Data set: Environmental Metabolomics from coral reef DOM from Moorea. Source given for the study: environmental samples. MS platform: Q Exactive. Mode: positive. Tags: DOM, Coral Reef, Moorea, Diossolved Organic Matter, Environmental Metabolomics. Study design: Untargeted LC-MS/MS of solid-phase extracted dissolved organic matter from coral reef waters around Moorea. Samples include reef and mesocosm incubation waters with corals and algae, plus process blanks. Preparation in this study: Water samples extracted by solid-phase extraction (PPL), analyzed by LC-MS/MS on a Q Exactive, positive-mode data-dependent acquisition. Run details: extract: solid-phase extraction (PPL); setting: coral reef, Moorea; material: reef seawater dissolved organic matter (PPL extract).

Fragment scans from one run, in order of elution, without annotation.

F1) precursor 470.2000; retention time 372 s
> 86.0966	33
> 99.0442	49
> 227.1079	36
> 241.1234	39
> 269.1178	40
> 283.1339	49
> 297.1123	53
> 297.1486	38
> 311.1283	37
> 311.1642	35
> 315.1229	53
> 315.1592	38
> 325.1073	33
> 325.1442	36
> 329.1387	49
> 343.1234	40
> 343.1502	39
> 357.1333	57
> 357.1714	39
> 361.1256	34
> 361.1692	35
> 371.1500	36
> 375.1446	84
> 385.1241	36
> 385.1698	39
> 389.1600	62
> 393.1518	39
> 403.1344	83
> 403.1786	33
> 407.1712	41
> 417.1445	47
> 417.2025	50
> 421.1479	77
> 435.1605	100
> 447.3462	36
> 453.1740	40

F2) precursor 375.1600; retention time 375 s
> 81.0702	68
> 91.0545	60
> 93.0700	70
> 105.0701	76
> 107.0855	89
> 109.0650	87
> 119.0858	74
> 123.0808	75
> 133.1016	70
> 145.1016	60
> 157.1018	63
> 161.0965	68
> 165.0910	73
> 173.0961	81
> 195.1177	64
> 199.1124	68
> 209.1342	66
> 211.1136	65
> 223.1131	61
> 227.1078	77
> 241.0975	68
> 255.1034	63
> 269.1183	75
> 269.1552	72
> 283.1339	78
> 297.1115	82
> 301.1156	68
> 308.1204	62
> 311.1638	72
> 315.1264	97
> 329.1734	78
> 339.1605	62
> 340.1488	87
> 343.1201	66
> 357.1327	86
> 357.1725	100

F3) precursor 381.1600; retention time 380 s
> 107.0856	43
> 109.0650	50
> 119.0857	45
> 131.0855	43
> 145.1017	55
> 157.1016	51
> 171.1172	45
> 187.1125	51
> 199.1123	43
> 201.0912	63
> 201.1277	50
> 203.1070	43
> 215.1068	66
> 229.1225	74
> 243.1017	77
> 243.1384	63
> 257.1180	100
> 257.1539	54
> 261.1125	46
> 271.0994	52
> 271.1315	63
> 275.1267	51
> 285.1112	80
> 285.1467	73
> 289.1057	46
> 289.1421	49
> 303.1210	90
> 303.1570	50
> 317.1372	80
> 321.1323	51
> 331.1161	47
> 335.1471	51
> 345.1685	47
> 349.1274	65
> 363.1405	74
> 363.1863	55

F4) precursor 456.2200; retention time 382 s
> 117.0549	53
> 127.0754	43
> 227.1081	44
> 229.1233	43
> 255.1027	41
> 269.1176	42
> 273.1126	43
> 283.1335	47
> 284.0650	42
> 297.1488	50
> 301.1438	49
> 311.1281	45
> 315.1223	48
> 315.1596	65
> 325.1446	43
> 329.1393	57
> 333.1336	41
> 343.1176	43
> 343.1554	76
> 347.1500	42
> 361.1282	75
> 361.1660	78
> 371.1500	56
> 375.1435	51
> 375.1825	61
> 379.1346	41
> 389.1148	54
> 389.1645	77
> 393.1501	54
> 403.1778	81
> 407.1237	57
> 407.1799	65
> 421.1464	73
> 421.1958	100
> 439.2086	42
> 447.3476	41

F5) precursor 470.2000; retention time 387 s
> 89.0599	38
> 99.0442	100
> 104.1073	67
> 117.0548	91
> 133.0862	48
> 183.0656	39
> 184.0737	99
> 199.1128	35
> 269.1175	36
> 287.1281	37
> 297.1123	34
> 297.1490	35
> 301.1436	46
> 311.1277	43
> 315.1231	56
> 325.1443	37
> 329.1390	56
> 343.1179	55
> 343.1549	41
> 347.1498	35
> 357.1337	62
> 357.1711	42
> 361.1284	40
> 375.1424	70
> 375.1893	36
> 385.1697	34
> 389.1582	52
> 393.1520	40
> 403.1325	61
> 403.1863	42
> 417.1433	34
> 421.1438	76
> 435.1540	67
> 435.2051	53
> 447.3456	48
> 453.1676	45

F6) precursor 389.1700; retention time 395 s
> 81.0703	32
> 93.0702	37
> 95.0857	33
> 105.0702	32
> 107.0859	32
> 109.0651	44
> 119.0854	37
> 121.0652	32
> 133.1010	37
> 135.0808	30
> 145.1020	33
> 157.1009	35
> 167.0707	34
> 173.0964	37
> 187.0757	30
> 187.1126	29
> 201.0907	29
> 215.1079	28
> 223.1127	34
> 225.1281	29
> 241.1228	31
> 255.1126	83
> 255.1388	29
> 283.1069	42
> 287.1393	100
> 307.2377	58
> 311.1310	34
> 315.1313	30
> 325.1484	32
> 329.1426	64
> 340.1484	32
> 354.1636	30
> 357.1425	38
> 361.1732	46
> 371.1438	37
> 371.1875	31

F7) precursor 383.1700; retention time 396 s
> 99.0440	49
> 105.0701	53
> 107.0858	54
> 117.0550	73
> 133.1014	52
> 145.1015	52
> 157.1014	64
> 159.0805	51
> 161.0966	51
> 171.1173	54
> 173.0965	57
> 185.0962	49
> 187.1123	68
> 189.0915	58
> 199.1121	65
> 203.1071	53
> 213.0923	57
> 217.1232	67
> 227.1078	78
> 231.1020	76
> 231.1385	55
> 241.1232	48
> 245.1178	88
> 255.1023	51
> 259.1335	77
> 273.1126	69
> 287.1283	100
> 291.1238	65
> 305.1389	96
> 319.1541	60
> 333.1337	78
> 347.1497	50
> 351.1403	51
> 365.1583	73
> 366.1621	49
> 383.1669	75

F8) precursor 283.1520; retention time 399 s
> 81.0702	10
> 93.0701	13
> 95.0858	11
> 105.0702	11
> 107.0857	19
> 119.0857	16
> 121.0650	10
> 123.0807	13
> 125.0965	21
> 131.0860	12
> 133.1013	13
> 135.0805	15
> 145.0651	13
> 145.1013	16
> 149.0599	12
> 149.0966	13
> 159.0808	10
> 159.1171	11
> 163.0758	17
> 163.1117	12
> 173.0967	16
> 177.0913	20
> 187.1124	16
> 191.0712	18
> 191.1061	20
> 205.0863	15
> 205.1229	21
> 219.1029	10
> 223.0966	21
> 223.1327	21
> 233.1177	14
> 247.1327	10
> 251.0877	11
> 251.1319	13
> 265.1430	14
> 283.1523	100

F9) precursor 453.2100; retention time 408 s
> 93.0699	33
> 95.0492	31
> 105.0700	40
> 109.0651	41
> 123.0804	33
> 147.0805	34
> 151.0754	40
> 157.1016	36
> 161.0957	37
> 173.0967	35
> 177.0908	31
> 185.0964	33
> 187.1117	35
> 201.0905	32
> 211.1133	34
> 213.0932	31
> 225.1286	34
> 227.1073	39
> 237.1298	31
> 253.1242	36
> 255.1013	40
> 255.1383	34
> 269.1184	40
> 283.1334	34
> 297.1128	39
> 297.1485	40
> 311.1278	34
> 315.1591	33
> 325.1421	31
> 329.1385	39
> 339.1607	34
> 357.1721	48
> 375.1405	34
> 421.1450	36
> 447.3476	37
> 453.2145	100

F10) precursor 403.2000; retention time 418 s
> 83.0494	35
> 91.0546	33
> 93.0700	38
> 95.0494	32
> 95.0857	46
> 99.0441	33
> 105.0702	35
> 107.0859	43
> 109.0652	35
> 109.1014	39
> 111.0445	41
> 119.0858	42
> 121.0652	37
> 121.1015	37
> 133.1019	48
> 135.0809	39
> 143.0860	34
> 147.0810	32
> 149.0965	36
> 157.1017	32
> 159.0810	37
> 159.1174	38
> 163.0760	36
> 203.1072	32
> 223.1125	32
> 237.1284	35
> 261.1299	37
> 297.1566	42
> 307.1313	32
> 336.1523	35
> 343.1559	37
> 357.1713	41
> 368.1803	35
> 371.1960	100
> 385.1648	42
> 385.2045	33

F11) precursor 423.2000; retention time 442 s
> 93.0700	9
> 107.0857	9
> 109.0650	10
> 119.0858	9
> 135.0808	9
> 145.1015	10
> 147.0806	9
> 149.0966	9
> 157.1018	12
> 161.0963	9
> 163.0758	11
> 171.1169	8
> 173.0962	9
> 211.1127	10
> 215.1064	8
> 239.1080	10
> 239.1442	9
> 243.1390	9
> 253.1234	9
> 257.1164	9
> 267.1385	10
> 271.1335	11
> 285.1124	9
> 285.1437	9
> 295.2379	9
> 299.1276	9
> 299.1643	10
> 313.1438	12
> 327.1594	15
> 341.1391	8
> 345.1706	14
> 373.1675	10
> 391.1311	9
> 391.1797	8
> 405.1934	10
> 423.2000	100

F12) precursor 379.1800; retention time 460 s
> 93.0701	23
> 107.0857	23
> 109.0649	24
> 119.0857	28
> 123.0805	25
> 145.1017	26
> 157.1013	34
> 159.1171	25
> 171.1174	24
> 173.0965	26
> 183.1175	23
> 185.0963	23
> 185.1325	23
> 199.1122	33
> 205.1219	27
> 213.1278	28
> 227.1073	25
> 227.1429	26
> 229.1441	40
> 241.1228	46
> 245.1178	26
> 255.1385	39
> 259.1328	27
> 269.1177	31
> 269.1540	23
> 273.1490	29
> 283.1337	28
> 287.1284	29
> 301.1440	43
> 315.1589	32
> 319.1550	34
> 329.1389	30
> 333.1703	32
> 347.1504	40
> 361.1649	34
> 379.1746	100

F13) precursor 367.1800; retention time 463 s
> 81.0703	34
> 95.0857	36
> 107.0858	36
> 109.0649	48
> 109.1015	35
> 119.0857	39
> 121.1012	34
> 123.0806	42
> 133.1013	41
> 135.0803	34
> 145.1016	48
> 157.1014	47
> 159.1171	43
> 161.0966	43
> 171.1171	36
> 173.0964	46
> 183.1170	33
> 187.1119	47
> 201.0921	36
> 201.1281	39
> 211.1125	39
> 215.1072	48
> 219.1381	34
> 229.1225	70
> 235.1329	45
> 243.1384	42
> 247.1321	37
> 257.1177	47
> 261.1491	35
> 275.1286	46
> 289.1439	60
> 307.1546	36
> 317.1392	57
> 335.1487	55
> 349.1647	38
> 367.1756	100

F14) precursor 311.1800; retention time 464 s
> 81.0701	5
> 85.0650	6
> 93.0701	6
> 95.0855	5
> 107.0856	6
> 109.0649	5
> 119.0855	8
> 121.1014	5
> 123.0805	5
> 131.0856	5
> 133.1013	6
> 135.0806	5
> 145.1015	7
> 147.1175	5
> 149.0964	6
> 159.0808	7
> 159.1170	6
> 173.0963	11
> 175.1119	5
> 177.0910	6
> 187.1122	6
> 191.1072	9
> 201.0914	7
> 205.1225	9
> 215.1080	6
> 219.1021	11
> 219.1378	5
> 233.1177	10
> 233.1536	6
> 251.1260	6
> 261.1118	6
> 261.1484	6
> 279.1212	8
> 293.1385	5
> 294.1841	6
> 311.1827	100

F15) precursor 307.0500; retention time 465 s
> 81.0701	51
> 101.0599	38
> 105.0701	37
> 107.0857	32
> 109.0650	37
> 111.0442	64
> 119.0857	41
> 120.9650	34
> 129.0549	55
> 133.1015	35
> 134.0602	71
> 135.0638	65
> 145.1015	31
> 157.1015	33
> 159.1172	39
> 173.0965	46
> 173.1330	32
> 175.1129	33
> 187.1119	65
> 197.1328	39
> 201.1279	41
> 205.1225	31
> 215.1074	47
> 215.1435	65
> 221.1531	49
> 229.1230	54
> 233.1173	33
> 239.1436	63
> 247.1329	56
> 257.1540	92
> 261.1489	33
> 275.1281	52
> 289.0642	100
> 289.1434	37
> 289.1800	32
> 307.0499	43

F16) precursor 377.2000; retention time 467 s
> 81.0702	45
> 93.0701	38
> 95.0856	33
> 107.0853	44
> 116.0165	48
> 121.1014	34
> 131.0860	32
> 135.1168	31
> 144.0113	44
> 145.1015	35
> 153.1275	32
> 162.0224	73
> 169.1015	33
> 173.0959	33
> 175.1116	43
> 176.0386	34
> 181.1591	90
> 186.2218	66
> 211.1126	32
> 211.1488	33
> 225.1283	40
> 239.1076	36
> 239.1438	37
> 243.1383	34
> 271.1341	33
> 271.1704	36
> 281.1544	40
> 285.1177	38
> 299.1277	42
> 299.1646	52
> 317.1386	33
> 317.1755	33
> 327.1592	40
> 345.1748	33
> 359.1870	53
> 377.1978	100

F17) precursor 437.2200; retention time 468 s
> 81.0701	34
> 93.0700	44
> 95.0857	42
> 99.0442	42
> 105.0703	36
> 107.0858	51
> 109.0650	44
> 119.0857	39
> 121.1014	31
> 123.0807	40
> 133.1013	48
> 135.0804	49
> 145.1016	38
> 151.0757	32
> 157.1017	30
> 159.0810	32
> 161.0961	37
> 171.1174	30
> 175.1120	42
> 192.1380	84
> 193.1415	51
> 203.1069	30
> 211.1119	35
> 223.0951	43
> 224.1002	73
> 267.1386	36
> 271.1330	34
> 273.1474	40
> 299.1276	35
> 309.2533	79
> 327.1595	32
> 341.1759	33
> 359.1869	35
> 405.1541	31
> 419.2103	35
> 437.2243	100

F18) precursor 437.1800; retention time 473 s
> 81.0700	8
> 93.0701	8
> 95.0490	7
> 95.0856	8
> 99.0442	21
> 105.0699	7
> 107.0857	8
> 109.0650	11
> 117.0548	11
> 119.0858	10
> 121.0646	7
> 133.1014	8
> 135.0804	9
> 145.1010	7
> 173.0956	8
> 199.1115	7
> 211.1112	8
> 213.1272	7
> 215.1064	7
> 225.1269	6
> 229.1216	7
> 243.1371	7
> 253.1218	7
> 271.1314	8
> 273.1455	7
> 281.1524	8
> 299.1616	7
> 313.1412	7
> 341.1736	8
> 359.1512	8
> 359.1867	9
> 377.1569	7
> 401.3147	13
> 405.1469	11
> 419.2130	9
> 437.1753	100

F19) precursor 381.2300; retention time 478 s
> 81.0701	12
> 93.0700	8
> 95.0856	9
> 105.0702	8
> 107.0858	10
> 109.0651	7
> 119.0857	10
> 121.0650	7
> 121.1014	9
> 133.1014	9
> 135.0806	7
> 145.1013	10
> 147.1171	7
> 157.1018	10
> 159.0808	7
> 159.1173	8
> 161.0963	8
> 171.1169	8
> 173.0963	10
> 187.1117	8
> 197.1323	8
> 211.1131	8
> 215.1070	10
> 229.1228	9
> 243.1384	12
> 257.1176	7
> 257.1541	7
> 271.1317	10
> 285.1475	11
> 289.1421	8
> 303.1580	11
> 307.1514	7
> 331.1530	10
> 349.1645	8
> 363.1810	7
> 381.2244	100

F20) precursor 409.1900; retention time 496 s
> 83.0494	80
> 93.0699	71
> 95.0494	69
> 95.0855	73
> 101.0596	62
> 105.0701	64
> 107.0858	72
> 109.0649	58
> 119.0857	78
> 121.1011	61
> 123.0804	62
> 133.1012	72
> 145.1013	72
> 157.1018	71
> 159.0807	58
> 169.1015	58
> 171.1166	62
> 173.0963	67
> 211.1123	64
> 215.1078	59
> 229.1222	100
> 239.1070	62
> 243.1379	76
> 253.1238	61
> 257.1172	60
> 271.1327	70
> 285.1488	72
> 289.1435	65
> 299.1282	77
> 313.1426	63
> 317.1388	70
> 331.1540	97
> 359.1482	72
> 359.1865	62
> 377.1575	75
> 391.2934	64

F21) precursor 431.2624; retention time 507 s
> 81.0701	12
> 91.0544	8
> 93.0702	8
> 95.0856	12
> 105.0701	13
> 107.0855	14
> 109.0649	11
> 109.1015	9
> 111.0441	9
> 119.0858	10
> 121.1015	9
> 123.0807	12
> 125.0598	9
> 133.1017	12
> 135.0809	8
> 137.0965	8
> 145.1014	11
> 147.1173	10
> 149.0963	9
> 151.0756	10
> 157.1013	12
> 159.0807	9
> 165.0914	9
> 173.0969	10
> 183.1173	8
> 185.0967	9
> 187.1123	8
> 195.1174	8
> 199.1123	9
> 207.1583	9
> 215.1079	8
> 225.1962	15
> 353.1750	9
> 399.1787	10
> 413.1962	10
> 431.2586	100

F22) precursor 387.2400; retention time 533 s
> 79.0545	6
> 81.0702	9
> 91.0545	9
> 93.0700	10
> 95.0857	10
> 97.0650	5
> 105.0700	8
> 107.0494	7
> 107.0857	9
> 109.0649	5
> 109.1013	6
> 111.0442	16
> 119.0859	8
> 121.0649	7
> 121.1013	5
> 123.0806	6
> 129.0547	8
> 131.0859	6
> 133.1016	10
> 135.0806	8
> 143.0861	7
> 147.0807	5
> 157.1015	8
> 159.1174	5
> 161.0967	7
> 171.1176	6
> 173.0967	5
> 177.0911	5
> 183.1178	6
> 201.1127	15
> 327.1591	5
> 341.1759	13
> 355.1538	6
> 369.1700	5
> 369.2073	6
> 387.2347	100

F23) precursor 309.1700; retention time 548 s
> 81.0702	7
> 93.0702	8
> 95.0856	10
> 105.0700	9
> 107.0859	9
> 109.1013	7
> 119.0856	11
> 131.0858	7
> 133.1014	10
> 135.0806	6
> 143.0860	7
> 145.1014	15
> 147.1175	7
> 157.1017	9
> 159.1170	7
> 161.0964	9
> 171.1170	12
> 173.1325	6
> 175.0757	6
> 175.1119	11
> 185.1325	6
> 189.0914	8
> 189.1279	9
> 199.1121	7
> 203.1068	12
> 217.0878	7
> 217.1226	19
> 231.1380	13
> 245.1172	11
> 249.1484	8
> 259.1328	11
> 273.1847	8
> 277.1429	20
> 291.1589	8
> 291.1948	6
> 309.1669	100

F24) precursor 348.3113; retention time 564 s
> 85.1014	4
> 88.0759	9
> 100.0759	3
> 102.0916	2
> 106.0868	1
> 116.1072	2
> 118.0864	45
> 135.0804	1
> 144.1021	6
> 146.1186	1
> 162.1127	16
> 173.0807	1
> 201.0760	3
> 222.1492	2
> 257.1380	3
> 313.1816	1
> 330.3004	4
> 331.1928	1
> 348.3137	100

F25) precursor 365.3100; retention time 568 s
> 81.0701	12
> 93.0699	12
> 95.0857	15
> 97.0650	8
> 105.0699	11
> 107.0857	12
> 109.0650	9
> 109.1013	9
> 118.0864	25
> 119.0858	8
> 121.1009	9
> 122.0812	8
> 131.0855	8
> 133.1012	12
> 145.1016	10
> 147.0804	8
> 147.1168	9
> 157.1011	9
> 159.1169	8
> 171.1168	10
> 173.0962	8
> 185.0963	9
> 185.1325	8
> 187.1119	7
> 199.1117	10
> 213.1270	9
> 227.1433	8
> 255.1391	9
> 273.1491	8
> 287.1643	9
> 297.1852	11
> 315.1585	8
> 315.1960	14
> 333.1697	9
> 347.2221	9
> 365.3098	100

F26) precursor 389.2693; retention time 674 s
> 79.0545	10
> 81.0701	16
> 91.0544	13
> 93.0700	11
> 95.0857	15
> 97.0650	13
> 105.0701	11
> 107.0856	13
> 109.0649	12
> 109.1010	7
> 119.0857	18
> 121.1014	10
> 123.0805	9
> 131.0856	10
> 133.1013	11
> 135.0807	23
> 143.0852	7
> 145.1013	12
> 147.1171	20
> 149.0963	10
> 157.1015	12
> 159.1172	10
> 161.0965	12
> 171.1167	6
> 173.0954	8
> 175.1120	18
> 177.1279	17
> 187.1115	8
> 191.1064	14
> 193.1226	13
> 207.1379	7
> 217.1219	8
> 303.1944	10
> 325.2155	10
> 357.2426	35
> 389.2663	100

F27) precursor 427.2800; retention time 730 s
> 83.0859	3
> 97.1015	4
> 105.0701	10
> 123.1172	3
> 155.0856	4
> 183.1179	3
> 237.1293	3
> 237.1638	4
> 239.1433	4
> 265.1591	15
> 386.1824	3
> 391.3001	100
> 427.2759	28

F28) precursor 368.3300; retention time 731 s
> 90.9768	3
> 100.1122	3
> 118.0864	33
> 146.1181	1
> 368.3271	100

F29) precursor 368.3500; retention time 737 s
> 90.9767	12
> 100.1123	11
> 118.0863	100
> 158.9646	3

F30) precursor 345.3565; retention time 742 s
> 75.0637	100
> 85.1014	17
> 90.9766	17
> 91.9259	11
> 193.0478	10
> 266.1892	10
> 343.2422	9

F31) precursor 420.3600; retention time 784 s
> 80.9481	65
> 90.9768	71
> 148.9356	2
> 158.9644	44
> 216.9232	64
> 226.9518	40
> 420.3632	100

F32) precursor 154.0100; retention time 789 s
> 80.9957	4
> 84.9599	96
> 89.0021	26
> 89.9509	14
> 89.9624	14
> 90.0009	58
> 90.9479	8
> 98.0073	14
> 99.0061	26
> 99.9871	22
> 101.0114	49
> 102.0106	3
> 102.9705	23
> 107.9815	4
> 110.0164	4
> 111.9687	3
> 112.0755	3
> 112.9669	100
> 112.9783	20
> 113.0167	13
> 113.9640	20
> 117.9596	8
> 117.9977	16
> 119.9573	11
> 120.9812	11
> 125.9865	4
> 130.9777	41
> 130.9893	26
> 131.9746	9
> 135.9704	4
> 137.9680	9
> 140.9513	7
> 141.9591	14
> 142.9735	7
> 143.9968	3
> 148.9771	4

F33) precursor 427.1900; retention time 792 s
> 84.9599	2
> 111.0444	11
> 143.0708	2
> 158.9284	6
> 176.9386	6
> 183.0633	9
> 186.9237	6
> 201.1127	11
> 204.9336	13
> 214.9177	14
> 222.9450	3
> 223.0944	3
> 227.0894	28
> 232.9286	97
> 245.1385	2
> 250.9391	34
> 255.9439	3
> 267.1207	13
> 362.8867	15
> 380.8967	7
> 427.1949	100

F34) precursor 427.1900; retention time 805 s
> 111.0443	7
> 155.9647	4
> 160.1069	4
> 173.0974	4
> 201.1117	7
> 208.0579	5
> 227.0892	30
> 232.9272	5
> 267.1201	10
> 342.1492	5
> 427.1942	100
